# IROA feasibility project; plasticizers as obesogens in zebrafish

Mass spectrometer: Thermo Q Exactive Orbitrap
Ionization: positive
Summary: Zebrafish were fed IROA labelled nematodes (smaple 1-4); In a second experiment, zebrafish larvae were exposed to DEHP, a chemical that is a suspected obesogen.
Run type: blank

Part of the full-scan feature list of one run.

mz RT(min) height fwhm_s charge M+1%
101.034 0.14 1.0e5 18 - -
161.969 0.14 1.0e5 35 - -
190.003 0.14 6.4e4 24 - -
108.044 0.14 2.2e4 14 - -
161.050 0.14 1.9e4 9 - -
142.061 0.14 1.8e4 11 - -
100.050 0.15 3.8e4 19 - -
113.034 0.15 6.3e4 35 - -
91.542 0.15 3.0e4 12 - -
76.039 0.16 6.1e4 88 - -
202.996 0.16 1.8e4 15 - -
162.956 0.17 2.8e4 10 - -
113.096 0.17 2.2e4 18 - -
122.037 0.17 2.0e4 13 - -
136.027 0.17 1.6e4 17 - -
96.002 0.17 8.9e4 16 - -
114.066 0.17 3.6e4 177 - -
89.047 0.17 2.6e4 17 - -
97.065 0.17 2.3e4 19 - -
175.988 0.17 2.2e4 8 - -
101.059 0.18 1.2e5 23 1 8
99.080 0.18 3.7e4 26 - -
85.040 0.18 3.4e4 15 - -
85.065 0.18 2.6e4 21 - -
181.008 0.18 2.2e4 12 - -
163.045 0.18 1.8e4 15 - -
87.044 0.18 1.1e5 18 - -
163.965 0.18 4.5e4 35 - -
273.954 0.18 1.8e4 21 - -
142.959 0.18 1.8e4 3 - -
194.982 0.18 1.6e4 15 - -
115.075 0.19 1.3e5 20 - -
88.039 0.19 1.3e5 23 - -
85.028 0.19 4.4e4 54 - -
75.063 0.19 2.4e4 21 - -
103.039 0.19 2.9e4 72 - -
107.950 0.19 2.4e4 25 - -
236.938 0.19 1.8e4 17 - -
127.111 0.19 1.8e4 22 - -
117.055 0.20 3.6e4 15 - -
77.070 0.20 2.0e4 16 - -
174.976 0.20 2.8e4 24 - -
111.044 0.21 1.8e4 32 - -
129.091 0.21 5.3e4 28 - -
129.055 0.21 2.2e4 15 - -
149.036 0.21 1.7e4 25 - -
114.971 0.21 5.9e4 336 - -
113.060 0.22 6.1e4 26 - -
112.039 0.22 2.8e4 30 - -
96.056 0.22 1.7e4 17 - -
177.980 0.23 5.5e4 26 - -
144.065 0.23 1.8e4 34 - -
102.055 0.23 9.2e4 58 - -
103.050 0.23 7.6e4 496 - -
113.529 0.23 1.8e4 20 - -
125.096 0.23 1.6e4 32 - -
99.044 0.24 5.2e4 59 - -
143.106 0.24 3.4e4 29 - -
89.060 0.24 3.3e4 18 - -
122.012 0.24 1.7e4 21 - -
128.046 0.24 2.3e4 35 - -
116.034 0.24 1.8e4 40 - -
132.066 0.24 1.8e4 31 - -
131.045 0.25 2.1e4 101 - -
115.058 0.25 1.7e4 34 - -
135.021 0.25 1.6e4 14 - -
148.039 0.26 7.1e4 78 1 15
129.963 0.26 4.6e4 29 - -
203.034 0.26 3.8e4 22 - -
107.049 0.26 3.6e4 23 - -
177.135 0.26 3.6e4 39 - -
127.039 0.26 1.9e4 26 - -
75.031 0.26 1.9e4 26 - -
100.039 0.27 1.3e5 336 - -
108.536 0.27 1.1e5 25 - -
104.053 0.27 2.7e4 336 - -
95.001 0.29 2.6e4 33 - -
111.080 0.29 2.2e4 32 - -
102.021 0.30 3.5e4 23 - -
120.055 0.30 3.2e4 62 - -
119.060 0.30 1.7e4 13 - -
118.050 0.31 5.6e4 82 - -
157.993 0.31 3.7e4 25 - -
75.044 0.31 1.8e4 21 - -
204.966 0.32 3.6e4 28 - -
141.091 0.33 2.1e4 31 - -
127.967 0.33 6.0e4 42 - -
115.039 0.33 3.0e4 31 - -
120.029 0.33 1.7e4 24 - -
127.076 0.35 3.0e4 28 - -
142.959 0.36 1.8e4 2 - -
74.024 0.38 1.7e4 21 - -
103.075 0.39 1.9e4 50 - -
104.034 0.41 4.5e4 83 - -
193.988 0.42 1.1e5 111 - -
99.504 0.42 2.1e4 26 - -
129.054 0.43 2.1e4 4 - -
143.070 0.43 1.7e4 35 - -
125.060 0.48 1.7e4 25 - -
99.505 0.48 2.4e4 33 - -
97.526 0.48 1.9e4 23 - -
170.973 0.49 4.1e4 120 - -
130.017 0.51 3.4e4 20 - -
114.021 0.51 2.5e4 6 - -
142.959 0.52 1.9e4 4 - -
89.025 0.53 1.7e4 4 - -
140.951 0.55 1.9e4 9 - -
201.992 0.55 3.8e4 3 - -
78.997 0.56 7.0e4 3 - -
172.018 0.56 6.1e4 3 - -
106.008 0.56 4.5e4 3 - -
204.027 0.56 2.4e4 4 - -
173.997 0.56 1.9e4 3 - -
198.001 0.56 1.1e5 3 - -
134.986 0.56 1.1e5 3 - -
161.050 0.56 8.9e4 3 - -
152.997 0.56 7.9e4 3 - -
138.034 0.56 7.2e4 3 - -
166.029 0.56 5.9e4 3 - -
184.969 0.56 5.7e4 3 - -
171.034 0.56 5.1e4 3 - -
144.023 0.56 4.8e4 3 - -
207.985 0.56 4.1e4 3 - -
134.003 0.56 3.4e4 3 - -
124.019 0.56 3.2e4 3 - -
88.981 0.56 3.0e4 3 - -
119.039 0.56 2.9e4 3 - -
149.013 0.56 2.4e4 3 - -
162.034 0.56 2.2e4 3 - -
225.996 0.56 1.8e4 3 - -
174.984 0.57 6.9e4 3 - -
199.029 0.57 5.0e4 3 - -
116.976 0.57 3.6e4 3 - -
179.990 0.57 2.0e4 4 - -
247.943 0.57 1.8e4 3 - -
93.024 0.57 1.9e4 4 - -
90.502 0.58 4.3e4 6 - -
231.970 0.58 2.5e4 3 - -
72.009 0.58 1.9e4 3 - -
208.954 0.58 1.9e4 4 - -
215.981 0.58 1.6e4 24 - -
126.989 0.58 9.9e4 8 - -
90.504 0.58 4.2e4 6 - -
112.006 0.58 2.8e4 4 - -
111.009 0.58 1.9e4 4 - -
99.003 0.59 1.1e5 3 - -
129.019 0.59 5.8e4 5 - -
88.521 0.59 4.6e4 14 - -
121.072 0.59 3.8e4 30 - -
83.037 0.59 3.6e4 5 - -
214.916 0.59 3.1e4 3 - -
96.526 0.59 3.0e4 5 - -
94.521 0.59 2.3e4 3 - -
255.943 0.59 2.0e4 3 - -
169.045 0.59 2.0e4 41 - -
79.516 0.59 1.7e4 7 - -
125.978 0.59 1.5e4 5 - -
190.979 0.59 1.2e5 3 - -
151.950 0.59 1.0e5 3 - -
167.963 0.59 9.6e4 3 - -
104.008 0.59 9.3e4 2 - -
173.030 0.59 9.0e4 3 - -
153.948 0.59 7.6e4 3 - -
126.998 0.59 7.4e4 3 - -
177.957 0.59 6.9e4 35 - -
130.016 0.59 6.8e4 3 - -
97.534 0.59 6.3e4 3 - -
102.535 0.59 6.0e4 5 - -
211.002 0.59 5.3e4 107 - -
90.550 0.59 5.2e4 3 - -
169.960 0.59 4.8e4 3 - -
163.045 0.59 4.6e4 3 - -
171.959 0.59 4.0e4 3 - -
199.997 0.59 3.9e4 3 - -
233.966 0.59 3.8e4 2 - -
176.980 0.59 3.8e4 3 - -
82.022 0.59 3.4e4 5 - -
181.987 0.59 3.2e4 3 - -
232.928 0.59 3.1e4 5 - -
94.045 0.59 3.1e4 3 - -
102.021 0.59 2.7e4 3 - -
140.029 0.59 2.6e4 3 - -
182.902 0.59 2.5e4 3 - -
164.029 0.59 2.3e4 3 - -
118.484 0.59 2.0e4 3 - -
139.018 0.59 1.9e4 7 - -
80.993 0.59 1.8e4 2 - -
104.523 0.59 1.7e4 4 - -
79.520 0.60 1.1e5 7 - -
118.984 0.60 1.0e5 3 - -
192.976 0.60 6.6e4 3 1 14
139.497 0.60 5.1e4 3 - -
90.548 0.60 5.1e4 3 - -
147.989 0.60 3.7e4 342 - -
109.979 0.60 3.3e4 2 - -
70.514 0.60 3.2e4 3 - -
158.972 0.60 3.1e4 4 - -
127.489 0.60 3.0e4 3 - -
99.556 0.60 2.7e4 64 - -
130.492 0.60 2.5e4 2 - -
210.950 0.60 2.5e4 2 - -
98.471 0.60 2.2e4 3 - -
102.989 0.60 2.1e4 3 - -
181.100 0.60 2.1e4 2 - -
80.016 0.60 2.0e4 4 - -
146.019 0.60 1.9e4 2 - -
126.489 0.60 1.9e4 3 - -
116.481 0.60 1.6e4 3 - -
169.976 0.60 5.0e4 34 - -
107.476 0.60 2.7e4 3 - -
136.994 0.60 2.2e4 4 - -
157.993 0.61 2.5e4 29 - -
133.097 0.63 5.6e4 3 - -
124.015 0.63 3.2e4 4 - -
147.112 0.63 1.6e4 2 - -
120.966 0.64 6.7e4 3 - -
96.042 0.64 3.3e4 3 - -
147.030 0.64 2.3e4 4 - -
430.912 0.64 1.6e4 1 - -
413.264 0.64 1.6e4 13 - -
220.935 0.65 1.2e5 2 - -
288.921 0.65 7.9e4 2 - -
170.957 0.65 7.4e4 3 - -
124.037 0.65 5.5e4 4 - -
142.948 0.65 5.4e4 2 - -
80.948 0.65 3.6e4 2 - -
294.939 0.65 3.2e4 2 - -
216.922 0.65 2.9e4 2 - -
164.930 0.65 2.7e4 2 - -
134.966 0.65 2.7e4 2 - -
156.948 0.65 2.6e4 2 - -
356.909 0.65 2.6e4 2 - -
236.907 0.65 2.5e4 2 - -
362.925 0.65 2.5e4 1 - -
193.131 0.65 2.3e4 3 - -
193.974 0.65 2.1e4 2 - -
304.894 0.65 2.0e4 2 - -
174.938 0.65 1.9e4 2 - -
121.037 0.65 1.9e4 4 - -
424.895 0.65 1.6e4 1 - -
242.925 0.65 3.9e4 2 - -
106.950 0.65 3.1e4 3 - -
168.919 0.65 1.6e4 3 - -
129.052 0.68 1.7e4 5 - -
106.050 0.69 9.3e4 3 1 7
175.119 0.69 2.0e4 2 - -
184.969 0.69 1.6e4 3 - -
174.972 0.69 1.1e5 2 - -
197.988 0.69 6.0e4 2 - -
236.938 0.69 5.2e4 3 - -
176.981 0.69 4.3e4 3 - -
198.001 0.69 3.5e4 3 - -
194.944 0.69 3.4e4 3 - -
277.926 0.69 2.1e4 2 - -
217.959 0.70 8.5e4 3 - -
199.997 0.70 4.1e4 3 - -
254.949 0.70 3.7e4 3 - -
174.984 0.70 2.8e4 3 - -
207.986 0.70 1.6e4 3 - -
218.959 0.70 1.5e4 3 - -
208.943 0.70 3.1e4 3 - -
134.045 0.71 1.1e5 29 - -
103.061 0.71 1.8e4 16 - -
120.065 0.72 2.6e4 3 - -
203.034 0.73 1.7e4 6 - -
148.060 0.74 1.7e4 3 - -
151.983 0.74 1.7e4 4 - -
120.077 0.75 8.4e4 36 - -
119.045 0.76 2.1e4 324 - -
75.044 0.77 1.6e4 5 - -
177.007 0.77 3.6e4 2 - -
95.523 0.77 3.2e4 2 - -
93.055 0.77 2.4e4 3 - -
192.979 0.77 1.7e4 2 - -
115.036 0.78 6.2e4 2 - -
104.528 0.78 5.3e4 2 - -
142.958 0.79 1.9e4 3 - -
164.128 0.79 2.9e4 3 - -
121.051 0.80 3.4e4 280 - -
82.022 0.81 2.1e4 6 - -
79.520 0.84 6.6e4 15 - -
116.034 0.85 1.6e4 16 - -
103.061 0.86 1.7e4 9 - -
105.531 0.91 1.7e4 48 - -
115.039 0.92 2.1e4 78 - -
155.054 0.93 3.4e4 2 - -
127.072 0.94 3.1e4 2 - -
100.533 0.94 2.3e4 68 - -
140.043 0.96 2.4e4 3 - -
113.034 1.04 3.6e4 169 - -
125.965 1.04 1.6e4 39 - -
80.050 1.09 1.6e4 7 - -
127.076 1.11 1.8e4 23 - -
142.958 1.14 1.9e4 5 - -
82.022 1.17 2.3e4 17 - -
103.520 1.19 1.7e4 4 - -
115.029 1.20 2.6e4 4 - -
74.060 1.21 8.1e4 7 - -
99.513 1.22 2.4e4 9 - -
94.045 1.23 1.9e4 10 - -
155.987 1.27 1.7e4 13 - -
103.061 1.32 1.9e4 33 - -
90.504 1.33 3.2e4 72 - -
82.022 1.33 2.6e4 9 - -
99.506 1.33 2.6e4 170 - -
80.016 1.36 1.9e4 15 - -
79.520 1.37 7.8e4 30 - -
114.497 1.40 1.6e4 4 - -
104.523 1.43 2.7e4 1 - -
93.015 1.43 1.7e4 2 - -
89.060 1.44 1.6e4 8 - -
79.520 1.44 6.8e4 5 - -
124.097 1.44 2.7e4 2 - -
107.070 1.45 3.2e4 3 - -
70.514 1.49 2.3e4 3 - -
102.535 1.51 3.2e4 3 - -
128.007 1.52 2.7e4 8 - -
82.022 1.54 1.9e4 3 - -
74.060 1.55 6.1e4 143 - -
79.520 1.55 7.0e4 2 - -
102.535 1.55 4.5e4 12 - -
104.523 1.55 3.0e4 1 - -
103.061 1.55 1.7e4 7 - -
99.557 1.69 2.7e4 186 - -
142.959 1.70 2.1e4 3 - -
89.071 1.72 3.1e4 4 - -
130.050 1.75 8.2e4 3 - -
82.022 1.75 2.2e4 10 - -
79.520 1.76 7.0e4 24 - -
94.521 1.76 1.6e4 11 - -
99.526 1.78 2.8e4 33 - -
102.535 1.78 3.9e4 17 - -
103.061 1.80 1.8e4 2 - -
82.022 1.83 2.2e4 14 - -
213.978 1.88 2.1e4 273 - -
103.061 1.90 1.8e4 7 - -
142.958 1.93 2.0e4 4 - -
139.051 1.95 2.2e4 3 - -
103.526 1.98 1.6e4 29 - -
104.519 2.02 2.5e4 4 - -
75.026 2.03 5.1e4 4 - -
93.036 2.03 4.7e4 5 - -
117.052 2.04 1.9e4 3 - -
103.061 2.05 1.6e4 6 - -
125.965 2.05 1.7e4 16 - -
111.541 2.07 1.7e4 2 - -
142.958 2.12 2.0e4 2 - -
102.535 2.13 3.4e4 13 - -
70.514 2.15 2.4e4 16 - -
125.965 2.15 1.7e4 5 - -
103.061 2.17 1.9e4 13 - -
90.504 2.17 2.9e4 127 - -
112.039 2.17 1.6e4 9 - -
82.022 2.18 1.9e4 10 - -
132.102 2.21 2.2e4 4 - -
122.924 2.22 2.7e4 345 - -
84.081 2.25 6.4e4 18 - -
250.938 2.31 1.6e4 84 - -
102.535 2.31 3.3e4 5 - -
90.550 2.34 2.5e4 10 - -
82.022 2.38 1.8e4 6 - -
82.022 2.44 2.5e4 5 - -
125.965 2.44 1.8e4 5 - -
76.039 2.50 5.1e4 121 - -
132.102 2.52 2.2e4 5 - -
82.022 2.55 2.2e4 9 - -
79.520 2.56 8.1e4 65 - -
81.014 2.56 5.1e4 34 - -
102.535 2.56 4.0e4 15 - -
104.523 2.56 3.4e4 1 - -
93.015 2.56 2.7e4 1 - -
102.021 2.56 2.5e4 5 - -
90.977 2.60 8.6e4 24 - -
100.533 2.61 2.7e4 34 - -
89.025 2.61 1.6e4 14 - -
88.076 2.63 1.3e5 62 - -
102.535 2.63 2.9e4 5 - -
224.127 2.63 1.9e4 6 - -
82.022 2.66 1.8e4 5 - -
97.028 2.67 6.8e4 7 - -
102.535 2.69 2.7e4 4 - -
106.539 2.71 3.4e4 25 - -
82.022 2.73 1.9e4 9 - -
95.031 2.78 1.9e4 11 - -
79.516 2.79 1.7e4 5 - -
125.965 2.85 1.8e4 4 - -
139.050 2.88 5.5e4 5 - -
81.014 2.88 4.4e4 87 - -
102.535 2.90 2.8e4 3 - -
127.039 2.90 1.7e4 6 - -
127.982 2.90 2.1e4 133 - -
127.072 2.90 5.2e4 4 - -
142.958 2.94 2.0e4 4 - -
174.984 2.96 1.6e4 174 - -
82.022 2.98 2.1e4 14 - -
125.965 3.00 2.0e4 11 - -
89.025 3.03 1.7e4 8 - -
102.535 3.12 3.0e4 19 - -
103.061 3.12 1.9e4 7 - -
79.520 3.13 6.5e4 13 - -
